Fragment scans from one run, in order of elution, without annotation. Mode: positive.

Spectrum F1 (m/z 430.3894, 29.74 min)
Less abundant, 5–20 %: 205.0142	205.0804	205.1213	212.2672	284.0692	329.6903	381.3979	389.4774. Abundant, > 20 %: 205.1002	311.2943.

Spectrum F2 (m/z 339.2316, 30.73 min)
Low abundance, ≤ 5 %: 125.8544	233.0377. Less abundant, 5–20 %: 201.7644	205.0172	205.0833	205.1171	205.1875	284.0692. Abundant, > 20 %: 205.1024	283.1691.

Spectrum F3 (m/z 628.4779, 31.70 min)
Less abundant, 5–20 %: 284.0695	390.2498. Abundant, > 20 %: 205.1000	236.1491	372.2378	373.2419	456.3680	457.3714	474.3788	475.3820.

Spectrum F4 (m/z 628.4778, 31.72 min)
Less abundant, 5–20 %: 284.0697	390.2483. Abundant, > 20 %: 205.1026	236.1494	372.2381	373.2411	456.3686	457.3715	474.3792	475.3822.

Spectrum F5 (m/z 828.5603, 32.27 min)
Less abundant, 5–20 %: 284.0694	309.2784	389.4757	470.2742	526.3367	544.3488	828.5633. Abundant, > 20 %: 502.3534	520.3643	754.4880.

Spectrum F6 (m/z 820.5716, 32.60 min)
Less abundant, 5–20 %: 472.4520	547.4745	646.2499	807.0950. Abundant, > 20 %: 284.0701	500.3375	502.3532	518.3481	520.3642	549.4882.

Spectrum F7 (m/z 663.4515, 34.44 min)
Less abundant, 5–20 %: 201.7760	205.0975	284.0701	389.4721	472.4183	495.2640	646.2418. Abundant, > 20 %: 205.1068	551.3284	607.3905.

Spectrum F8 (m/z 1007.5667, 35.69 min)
Low abundance, ≤ 5 %: 418.4940	472.4409	817.0142	974.4360. Less abundant, 5–20 %: 284.0698	543.2939	646.2314	845.5190. Abundant, > 20 %: 705.3451	1007.5686.

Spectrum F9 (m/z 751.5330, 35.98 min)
Less abundant, 5–20 %: 201.7865	205.0991	205.1386	205.2052	646.2609. Abundant, > 20 %: 205.1200	284.0699	495.2936	497.3082	751.5319.

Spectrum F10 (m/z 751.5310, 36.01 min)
Less abundant, 5–20 %: 201.7862	205.0960	205.1259	205.1362	646.2395. Abundant, > 20 %: 205.1184	284.0699	495.2923	497.3080	751.5316.

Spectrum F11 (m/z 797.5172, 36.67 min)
Less abundant, 5–20 %: 205.1135	284.0692	524.4750	525.4777	537.5153	646.2318. Abundant, > 20 %: 205.1228	495.2928	543.2921	797.5162.

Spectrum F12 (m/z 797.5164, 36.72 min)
Less abundant, 5–20 %: 205.0338	205.1105	284.0693	524.4734	525.4792	551.4924. Abundant, > 20 %: 205.1200	495.2926	543.2914	797.5164.

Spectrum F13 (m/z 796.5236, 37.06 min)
Less abundant, 5–20 %: 284.0694	525.2708	535.4691. Abundant, > 20 %: 205.1241	521.4562	522.4593	523.4714	524.4750	549.4872	550.4896.

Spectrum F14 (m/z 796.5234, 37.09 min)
Less abundant, 5–20 %: 284.0702	525.2719	535.4713. Abundant, > 20 %: 205.1163	521.4571	522.4594	523.4717	524.4751	549.4864	550.4899.

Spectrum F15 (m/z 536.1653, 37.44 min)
Less abundant, 5–20 %: 205.1095	205.1271	281.0515	283.0291	284.0692	418.4522	472.3976. Abundant, > 20 %: 205.1186	299.0616	503.1070.

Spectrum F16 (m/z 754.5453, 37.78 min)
Less abundant, 5–20 %: 284.0694	418.4702	470.2723	526.3342	544.3448	754.5415. Abundant, > 20 %: 205.1143	428.3358	446.3467	680.4711.

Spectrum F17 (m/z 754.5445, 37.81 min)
Less abundant, 5–20 %: 201.7928	284.0700	526.3359	544.3488	646.2504	754.5429. Abundant, > 20 %: 205.1089	428.3362	446.3477	680.4724.

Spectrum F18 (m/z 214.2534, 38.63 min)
Less abundant, 5–20 %: 71.0172	111.1217	160.1378	201.7890	205.0335	205.1004	205.1085	205.2025. Abundant, > 20 %: 205.1180	214.2530.

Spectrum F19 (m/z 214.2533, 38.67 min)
Less abundant, 5–20 %: 88.9752	186.1494	201.7885	201.8261	205.0335	205.1076	205.1388	205.2032. Abundant, > 20 %: 205.1180	214.2530.

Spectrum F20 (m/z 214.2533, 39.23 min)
Less abundant, 5–20 %: 58.0668	74.0335	90.0031	95.0863	99.0692	136.8731	205.0250	205.1019. Abundant, > 20 %: 205.1102	214.2529.

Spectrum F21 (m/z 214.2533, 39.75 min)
Less abundant, 5–20 %: 62.9120	131.9363	143.1722	150.0019	179.1652	193.2030	201.7911	212.2628. Abundant, > 20 %: 205.1110	214.2531.

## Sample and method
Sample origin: Chlorella sorokiniana
Acquired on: LTQ Orbitrap
Material: culture
Extract: butanol
Dataset: Thesis - Chapter 3: Extraction Solvent
